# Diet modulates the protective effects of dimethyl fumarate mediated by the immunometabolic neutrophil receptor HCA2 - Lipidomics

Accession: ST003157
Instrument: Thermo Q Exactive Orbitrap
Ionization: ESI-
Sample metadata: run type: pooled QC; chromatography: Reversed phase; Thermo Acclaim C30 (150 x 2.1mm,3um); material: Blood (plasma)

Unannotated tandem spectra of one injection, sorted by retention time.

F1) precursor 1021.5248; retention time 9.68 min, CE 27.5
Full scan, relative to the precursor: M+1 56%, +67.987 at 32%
**ABUNDANT, 30-100%** 885.551 91.975 303.234 241.012 283.266
**LESS ABUNDANT, 10-30%** 419.257 581.310 223.002 152.997
**LOW ABUNDANCE, 0-10%** 893.101

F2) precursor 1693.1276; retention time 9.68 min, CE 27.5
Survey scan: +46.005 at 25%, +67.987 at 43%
**ABUNDANT, 30-100%** 885.550 886.557 283.263 241.013 303.234
**LESS ABUNDANT, 10-30%** 419.259 581.310 1315.780 746.366 304.233

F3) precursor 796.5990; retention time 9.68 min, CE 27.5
**ABUNDANT, 30-100%** 287.286 241.218
**LOW ABUNDANCE, 0-10%** 91.973 736.575 466.295 386.807

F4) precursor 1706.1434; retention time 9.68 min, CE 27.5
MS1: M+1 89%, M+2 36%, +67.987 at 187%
**ABUNDANT, 30-100%** 885.555
**LESS ABUNDANT, 10-30%** 241.012 283.264 1563.106 973.540 520.759 564.092 303.232 254.819 319.239

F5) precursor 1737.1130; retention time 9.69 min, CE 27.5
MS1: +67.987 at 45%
**ABUNDANT, 30-100%** 885.560
**LESS ABUNDANT, 10-30%** 303.233 241.013 283.265 419.256 1210.461
**LOW ABUNDANCE, 0-10%** 574.720 681.822 203.424 247.082

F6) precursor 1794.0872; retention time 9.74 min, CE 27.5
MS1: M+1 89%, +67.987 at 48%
**ABUNDANT, 30-100%** 885.550 886.556 241.012 283.264 303.233
**LESS ABUNDANT, 10-30%** 1284.319 536.653 419.255 581.845 435.666

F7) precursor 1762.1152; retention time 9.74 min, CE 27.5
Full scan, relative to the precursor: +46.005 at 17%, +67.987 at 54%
**ABUNDANT, 30-100%** 885.558 241.013 1709.872
**LESS ABUNDANT, 10-30%** 1348.756 1082.963 1303.209 283.267 567.868 349.220 328.972

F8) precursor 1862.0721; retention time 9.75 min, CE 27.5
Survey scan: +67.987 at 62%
**ABUNDANT, 30-100%** 885.555 241.012
**LESS ABUNDANT, 10-30%** 886.559 698.881 303.233 512.112 511.762 283.266 188.094 225.557

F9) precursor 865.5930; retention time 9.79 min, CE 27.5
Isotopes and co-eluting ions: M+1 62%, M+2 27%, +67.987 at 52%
**ABUNDANT, 30-100%** 112.988 91.974
**LESS ABUNDANT, 10-30%** 475.076 610.486 117.966 139.141 140.941 74.109

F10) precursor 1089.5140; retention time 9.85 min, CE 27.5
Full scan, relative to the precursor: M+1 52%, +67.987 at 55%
**ABUNDANT, 30-100%** 885.550 91.977
**LESS ABUNDANT, 10-30%** 283.265 899.799 303.231 484.667 874.265 338.213 241.015 376.738

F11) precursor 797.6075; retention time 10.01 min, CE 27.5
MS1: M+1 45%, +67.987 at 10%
**ABUNDANT, 30-100%** 288.293
**LESS ABUNDANT, 10-30%** 241.218
**LOW ABUNDANCE, 0-10%** 91.978 737.584 288.325

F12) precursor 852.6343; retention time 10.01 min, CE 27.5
**ABUNDANT, 30-100%** 329.249 255.233 792.618 168.044 303.233 91.973
**LESS ABUNDANT, 10-30%** 285.259 78.960
**LOW ABUNDANCE, 0-10%** 89.011

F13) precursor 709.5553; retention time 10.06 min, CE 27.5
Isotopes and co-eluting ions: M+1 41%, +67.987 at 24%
**ABUNDANT, 30-100%** 288.292
**LESS ABUNDANT, 10-30%** 241.217 91.974
**LOW ABUNDANCE, 0-10%** 91.980 373.901 437.719

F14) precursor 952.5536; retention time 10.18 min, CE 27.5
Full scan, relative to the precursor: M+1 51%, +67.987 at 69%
**ABUNDANT, 30-100%** 112.987 91.974
**LOW ABUNDANCE, 0-10%** 99.882 313.234 101.999 180.082 73.980

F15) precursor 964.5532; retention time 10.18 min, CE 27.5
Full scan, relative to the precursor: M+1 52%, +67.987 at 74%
**ABUNDANT, 30-100%** 112.987 91.972
**LESS ABUNDANT, 10-30%** 91.978 753.964 956.885 432.865 869.872 697.606 182.958 259.816

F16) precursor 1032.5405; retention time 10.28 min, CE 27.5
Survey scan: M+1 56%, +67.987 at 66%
**ABUNDANT, 30-100%** 112.987
**LESS ABUNDANT, 10-30%** 91.975
**LOW ABUNDANCE, 0-10%** 180.974 449.752 497.895

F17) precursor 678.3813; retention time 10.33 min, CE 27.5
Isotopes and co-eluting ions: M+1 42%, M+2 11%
**ABUNDANT, 30-100%** 91.976 160.992
**LESS ABUNDANT, 10-30%** 246.732 204.944 246.089 184.196 129.846 72.953 78.050

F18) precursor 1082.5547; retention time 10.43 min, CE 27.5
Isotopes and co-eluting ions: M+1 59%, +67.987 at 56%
**ABUNDANT, 30-100%** 112.987
**LESS ABUNDANT, 10-30%** 91.977
**LOW ABUNDANCE, 0-10%** 180.975 361.355 262.312 265.768 201.151 203.841 457.397 554.941

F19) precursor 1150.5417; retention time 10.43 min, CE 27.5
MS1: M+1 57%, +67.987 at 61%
**ABUNDANT, 30-100%** 112.987 91.976
**LESS ABUNDANT, 10-30%** 180.974
**LOW ABUNDANCE, 0-10%** 362.894 122.162

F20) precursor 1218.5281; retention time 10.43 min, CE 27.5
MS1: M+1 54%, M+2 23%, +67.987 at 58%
**ABUNDANT, 30-100%** 112.987 91.974
**LESS ABUNDANT, 10-30%** 180.974 1197.743 628.556 125.936 248.961 237.762

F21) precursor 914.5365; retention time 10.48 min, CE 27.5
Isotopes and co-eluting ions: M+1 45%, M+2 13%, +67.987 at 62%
**ABUNDANT, 30-100%** 112.987
**LESS ABUNDANT, 10-30%** 91.975 313.866 507.045 678.575
**LOW ABUNDANCE, 0-10%** 269.732 269.973 78.889 89.076

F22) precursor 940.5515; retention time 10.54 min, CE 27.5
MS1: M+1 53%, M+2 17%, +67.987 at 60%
**ABUNDANT, 30-100%** 112.987
**LOW ABUNDANCE, 0-10%** 91.974 765.738

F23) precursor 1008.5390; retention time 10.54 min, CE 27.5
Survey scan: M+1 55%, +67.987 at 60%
**ABUNDANT, 30-100%** 112.987
**LESS ABUNDANT, 10-30%** 91.975
**LOW ABUNDANCE, 0-10%** 180.974 884.875 262.034 251.198 222.028 136.921 209.822

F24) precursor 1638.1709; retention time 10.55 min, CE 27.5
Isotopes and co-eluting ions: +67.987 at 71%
**ABUNDANT, 30-100%** 281.249 255.233 955.305 283.266 756.452 496.280
**LESS ABUNDANT, 10-30%** 550.506 455.554 173.246 131.099

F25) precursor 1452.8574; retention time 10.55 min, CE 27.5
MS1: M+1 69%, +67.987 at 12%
**ABUNDANT, 30-100%** 1452.852 306.084 461.560 448.517 939.133 610.314 269.900 300.729 496.979

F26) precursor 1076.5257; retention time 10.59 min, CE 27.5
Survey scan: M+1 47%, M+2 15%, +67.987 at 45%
**ABUNDANT, 30-100%** 112.987 91.973
**LESS ABUNDANT, 10-30%** 91.980 180.974
**LOW ABUNDANCE, 0-10%** 662.261 706.498 259.722 243.107

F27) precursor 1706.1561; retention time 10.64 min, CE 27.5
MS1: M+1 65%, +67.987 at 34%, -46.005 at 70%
**ABUNDANT, 30-100%** 1643.157 944.317 844.548 581.656 256.524 233.074 216.903 150.479

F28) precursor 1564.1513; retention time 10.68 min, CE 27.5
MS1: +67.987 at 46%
**ABUNDANT, 30-100%** 281.249 744.556
**LESS ABUNDANT, 10-30%** 255.233
**LOW ABUNDANCE, 0-10%** 480.310

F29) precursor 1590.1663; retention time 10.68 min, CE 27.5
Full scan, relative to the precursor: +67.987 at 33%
**ABUNDANT, 30-100%** 281.249
**LESS ABUNDANT, 10-30%** 770.574 744.555 255.233
**LOW ABUNDANCE, 0-10%** 281.278 506.327 1313.836 938.432

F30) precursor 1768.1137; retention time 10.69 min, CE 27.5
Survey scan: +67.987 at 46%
**ABUNDANT, 30-100%** 940.627 176.028
